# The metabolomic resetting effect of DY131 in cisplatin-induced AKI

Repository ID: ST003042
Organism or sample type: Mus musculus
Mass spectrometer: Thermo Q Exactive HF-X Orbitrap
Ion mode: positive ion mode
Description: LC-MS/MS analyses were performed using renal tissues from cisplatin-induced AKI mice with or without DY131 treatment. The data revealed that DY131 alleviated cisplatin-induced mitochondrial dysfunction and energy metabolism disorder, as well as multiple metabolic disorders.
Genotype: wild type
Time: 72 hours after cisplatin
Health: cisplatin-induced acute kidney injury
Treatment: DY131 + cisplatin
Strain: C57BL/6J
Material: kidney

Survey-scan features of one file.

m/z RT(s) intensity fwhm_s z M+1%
612.2 6 7.8e3 7 - -
296.3 9 9.1e3 11 - -
368.2 9 7.2e3 8 - -
182.1 10 1.6e4 5 - -
304.1 10 5.4e3 5 - -
104.1 11 1.2e5 7 - -
85.1 12 8.1e4 9 - -
187.1 12 5.5e4 7 - -
326.2 12 1.4e4 12 - -
325.2 12 7.4e3 7 - -
226.2 13 4.1e4 4 - -
82.1 14 1.0e4 13 - -
168.0 15 2.3e4 17 - -
246.1 15 8.2e3 4 - -
142.1 16 8.2e4 10 - -
253.1 16 1.3e4 17 - -
202.9 16 6.5e3 7 - -
187.1 17 5.2e4 6 - -
184.2 17 1.1e4 18 - -
179.1 18 4.5e4 11 - -
686.2 18 6.9e3 7 - -
251.1 19 6.4e3 14 - -
265.0 20 9.9e3 13 - -
227.1 20 7.7e3 10 - -
140.1 21 3.2e5 10 - -
142.1 21 7.7e4 6 - -
213.2 21 1.6e4 5 - -
133.1 22 1.5e5 3 - -
429.4 23 1.9e5 4 1 35
491.3 23 1.3e5 3 1 36
338.1 23 4.8e4 4 - -
294.2 23 1.0e4 11 - -
192.1 23 6.3e3 9 - -
236.1 24 2.4e4 7 - -
197.1 24 1.4e4 6 - -
260.2 24 8.2e3 20 - -
256.3 25 8.3e4 7 - -
187.1 25 5.9e4 15 - -
75.1 25 1.4e4 16 - -
254.1 26 9.8e4 6 - -
334.0 26 7.0e4 3 - -
148.1 26 1.1e4 21 - -
296.1 27 1.8e5 6 - -
137.0 27 1.5e5 10 - -
392.1 27 7.7e4 4 - -
106.1 28 1.1e5 3 - -
367.3 28 4.4e4 5 - -
323.1 28 1.3e4 4 - -
175.1 29 2.8e5 4 - -
256.2 29 8.4e4 9 - -
151.1 29 8.1e4 4 - -
179.1 29 3.2e4 7 - -
921.8 30 9.3e4 4 - -
872.8 30 9.1e4 3 - -
898.8 30 9.1e4 4 - -
900.8 30 3.8e4 4 - -
211.2 30 3.0e4 5 - -
236.1 30 2.9e4 4 - -
634.5 31 3.7e5 5 1 50
654.5 31 3.1e5 4 - -
355.1 31 2.8e5 4 - -
667.5 31 2.3e5 4 1 50
636.6 31 2.2e5 5 1 32
713.5 31 1.9e5 4 - -
322.1 31 1.9e5 4 - -
293.2 31 1.8e5 4 - -
704.5 31 1.8e5 4 - -
641.5 31 1.7e5 4 - -
776.2 31 1.7e5 4 - -
149.0 31 1.5e5 4 - -
617.5 31 1.5e5 4 - -
223.1 31 1.3e5 5 - -
599.5 31 1.0e5 4 - -
248.1 31 9.9e4 5 - -
577.5 31 7.8e4 4 - -
623.5 31 7.1e4 4 - -
165.1 31 6.6e4 7 - -
308.1 31 6.1e4 5 - -
161.1 31 2.8e4 4 - -
213.2 31 1.9e4 8 - -
176.1 32 2.2e5 4 1 14
445.4 32 2.0e5 4 - -
309.2 32 1.8e5 4 - -
609.5 32 1.6e5 3 1 56
444.4 32 1.5e5 5 - -
670.6 32 1.3e5 5 - -
285.2 32 1.3e5 5 - -
781.5 32 1.1e5 7 - -
341.3 32 8.8e4 4 - -
562.5 32 6.9e4 4 - -
461.3 32 6.5e4 5 - -
696.6 32 6.4e4 5 - -
215.2 32 5.4e4 6 - -
616.6 33 1.1e5 4 - -
383.3 33 1.0e5 5 - -
161.1 33 1.0e5 3 - -
606.5 33 7.2e4 6 1 43
626.6 34 3.6e5 3 - -
644.6 34 3.4e5 5 1 41
226.2 34 2.8e5 4 - -
